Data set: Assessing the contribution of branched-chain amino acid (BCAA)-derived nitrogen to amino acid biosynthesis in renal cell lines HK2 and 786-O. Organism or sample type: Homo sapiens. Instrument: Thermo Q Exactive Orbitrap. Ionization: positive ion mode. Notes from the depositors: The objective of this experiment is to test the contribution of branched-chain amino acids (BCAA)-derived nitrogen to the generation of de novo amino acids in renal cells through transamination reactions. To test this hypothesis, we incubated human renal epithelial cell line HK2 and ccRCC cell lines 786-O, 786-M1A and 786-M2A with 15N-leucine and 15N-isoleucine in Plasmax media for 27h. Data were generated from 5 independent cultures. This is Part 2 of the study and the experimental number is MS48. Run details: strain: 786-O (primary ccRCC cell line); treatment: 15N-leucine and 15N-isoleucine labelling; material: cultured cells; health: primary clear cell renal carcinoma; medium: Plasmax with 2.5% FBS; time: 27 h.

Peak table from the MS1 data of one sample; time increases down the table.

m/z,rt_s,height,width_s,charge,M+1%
506.086,540,3.0e5,21,-,-
148.042,540,2.4e5,18,-,-
215.093,540,2.3e5,35,-,-
376.050,540,2.0e5,10,-,-
670.042,540,1.9e5,12,-,-
322.153,540,1.8e5,35,-,-
273.017,540,1.7e5,17,-,-
423.181,540,1.5e5,15,-,-
501.064,540,1.4e5,12,-,-
232.040,540,1.4e5,29,-,-
609.119,540,1.2e5,12,-,-
631.101,540,1.1e5,12,-,-
155.046,540,8.3e4,82,-,-
400.027,540,8.2e4,15,-,-
86.060,541,8.1e5,49,-,-
88.075,541,6.9e5,5,-,-
143.048,541,6.2e5,14,-,-
398.032,541,5.5e5,18,-,-
194.117,541,5.0e5,113,-,-
523.046,541,3.9e5,15,-,-
213.093,541,3.2e5,41,-,-
177.069,541,2.7e5,17,-,-
103.955,541,2.7e5,91,-,-
320.242,541,2.1e5,113,-,-
212.081,541,1.5e5,15,-,-
567.009,541,1.4e5,22,-,-
237.195,541,1.1e5,104,-,-
147.080,541,1.0e5,24,-,-
525.042,541,9.5e4,10,-,-
316.160,541,9.1e4,23,-,-
626.078,541,9.0e4,9,-,-
350.112,543,3.4e5,26,-,-
212.086,543,3.4e5,29,-,-
127.018,543,1.9e5,15,-,-
648.060,543,1.6e5,12,-,-
297.147,543,9.3e4,32,-,-
104.074,543,8.3e4,24,-,-
205.085,543,8.0e4,70,-,-
141.138,544,3.2e5,39,-,-
570.177,544,2.4e5,18,-,-
246.021,544,1.7e5,18,-,-
151.032,544,1.7e5,125,-,-
388.225,544,1.5e5,113,-,-
172.110,544,1.4e5,5,-,-
126.028,544,1.4e5,14,-,-
160.096,544,1.2e5,58,-,-
421.597,544,1.1e5,13,-,-
158.096,544,1.1e5,12,-,-
106.074,544,9.5e4,7,-,-
250.118,544,8.3e4,71,-,-
247.226,544,7.9e4,91,-,-
218.061,544,7.6e4,33,-,-
288.252,545,8.3e5,134,-,-
169.985,545,7.8e5,32,-,-
130.159,545,4.2e5,114,-,-
125.107,545,2.0e5,111,-,-
240.169,545,1.6e5,31,-,-
538.161,545,1.6e5,102,-,-
212.108,545,1.5e5,37,-,-
147.168,545,1.1e5,74,-,-
432.588,545,1.1e5,18,-,-
129.102,545,9.2e4,35,-,-
196.063,545,8.8e4,9,-,-
405.105,545,8.1e4,9,-,-
385.316,545,7.8e4,14,-,-
157.169,546,7.0e5,131,-,-
88.075,546,6.2e5,5,-,-
400.243,546,1.9e5,130,-,-
236.112,546,1.4e5,100,-,-
588.991,546,1.2e5,22,-,-
245.149,546,1.2e5,17,-,-
151.111,546,9.6e4,21,-,-
139.086,546,8.6e4,95,-,-
205.118,546,8.5e4,12,-,-
117.091,548,9.8e4,15,-,-
145.979,548,8.5e4,18,-,-
117.102,548,7.7e4,12,-,-
164.066,549,1.9e5,91,-,-
244.117,549,1.4e5,66,-,-
528.068,549,1.3e5,14,-,-
178.107,549,8.8e4,37,-,-
213.159,549,8.3e4,17,-,-
684.200,549,8.3e4,19,-,-
356.973,549,7.6e4,8,-,-
86.060,550,8.5e5,18,-,-
172.115,550,8.4e5,117,-,-
188.175,550,3.8e5,56,-,-
343.152,550,2.5e5,10,-,-
294.999,550,2.4e5,27,-,-
142.086,550,1.2e5,98,-,-
306.253,550,1.1e5,95,-,-
335.093,551,3.3e5,17,-,-
114.054,551,2.0e5,8,-,-
115.094,551,1.7e5,104,-,-
209.978,551,1.6e5,16,-,-
202.180,551,1.5e5,112,-,-
247.165,551,1.5e5,111,-,-
141.090,551,9.9e4,22,-,-
147.162,551,9.1e4,36,-,-
164.091,551,8.7e4,15,-,-
244.078,551,8.2e4,9,-,-
111.044,551,7.8e4,9,-,-
98.984,553,6.5e5,37,-,-
145.985,553,4.0e5,99,-,-
95.060,553,1.0e5,12,-,-
215.022,553,8.0e4,12,-,-
88.075,554,7.1e5,23,-,-
203.052,554,2.2e5,13,-,-
123.040,554,1.9e5,62,-,-
101.115,554,1.7e5,103,-,-
491.178,554,1.5e5,10,-,-
376.268,554,1.4e5,5,-,-
103.086,554,1.3e5,56,-,-
176.091,554,1.1e5,14,-,-
173.091,554,9.8e4,60,-,-
427.087,555,2.1e5,8,-,-
416.054,557,2.0e5,10,-,-
230.095,557,2.0e5,9,-,-
111.074,557,2.0e5,10,-,-
128.953,558,4.9e5,14,-,-
157.073,559,4.1e5,8,-,-
131.081,559,3.4e5,6,-,-
97.991,560,5.9e5,84,-,-
139.017,563,1.1e6,116,-,-
578.413,563,2.6e5,7,-,-
496.214,564,3.5e5,15,-,-
91.988,564,2.5e5,24,-,-
235.024,565,9.2e5,14,-,-
264.142,565,3.1e5,11,-,-
288.224,567,7.3e5,10,-,-
520.247,569,7.5e5,4,-,-
115.050,571,7.2e5,13,-,-
98.983,571,6.3e5,13,-,-
87.078,573,1.0e6,16,-,-
261.604,573,8.1e5,12,-,-
604.236,573,3.0e5,15,-,-
646.280,574,6.9e5,6,-,-
258.087,576,9.3e5,19,-,-
553.166,576,7.5e5,10,-,-
474.176,576,6.3e5,9,-,-
302.073,577,8.2e5,14,-,-
408.642,577,5.8e5,6,-,-
344.167,577,3.1e5,16,-,-
221.017,578,7.0e5,11,-,-
748.278,578,5.2e5,15,-,-
98.983,578,4.6e5,11,-,-
288.252,579,8.4e5,7,-,-
438.376,579,5.6e5,7,-,-
285.108,579,5.3e5,19,-,-
133.075,579,4.5e5,7,-,-
124.998,580,9.0e5,12,-,-
469.196,580,7.6e5,10,-,-
514.185,580,5.5e5,6,-,-
115.069,580,2.7e5,9,-,-
98.984,582,8.1e5,10,-,-
473.167,582,6.4e5,16,-,-
191.163,582,2.2e5,10,-,-
257.991,583,5.5e5,7,-,-
105.110,583,3.9e5,11,-,-
282.095,584,7.8e5,15,-,-
424.361,584,1.9e5,14,-,-
350.113,585,4.2e5,39,-,-
132.046,585,2.5e5,9,-,-
132.052,585,2.5e5,11,-,-
99.055,588,2.6e5,21,-,-
115.094,588,2.4e5,8,-,-
111.074,589,4.7e5,16,-,-
212.104,589,2.6e5,15,-,-
157.073,591,5.2e5,28,-,-
388.225,591,2.4e5,5,-,-
95.060,591,2.3e5,18,-,-
237.910,592,3.0e5,15,-,-
335.093,592,2.1e5,8,-,-
306.253,592,9.1e4,10,-,-
98.984,593,7.4e5,10,-,-
263.073,593,2.5e5,14,-,-
300.200,593,1.6e5,9,-,-
199.179,593,7.6e4,11,-,-
172.115,594,7.8e5,252,-,-
117.067,594,4.3e5,5,-,-
332.184,594,3.3e5,44,-,-
375.197,594,1.9e5,10,-,-
170.117,594,1.8e5,19,-,-
289.255,594,1.7e5,14,-,-
236.149,594,9.4e4,25,-,-
118.086,596,9.6e5,4,-,-
245.149,596,1.9e5,13,-,-
226.106,596,1.7e5,13,-,-
132.095,597,3.6e5,8,-,-
313.174,597,2.4e5,9,-,-
130.043,597,2.2e5,10,-,-
142.122,597,1.7e5,8,-,-
125.090,597,1.7e5,20,-,-
202.921,597,1.6e5,6,-,-
405.198,597,1.5e5,10,-,-
183.101,597,1.2e5,8,-,-
104.107,598,9.8e5,10,-,-
88.075,598,6.9e5,18,-,-
130.044,598,4.6e5,6,-,-
111.055,598,2.8e5,19,-,-
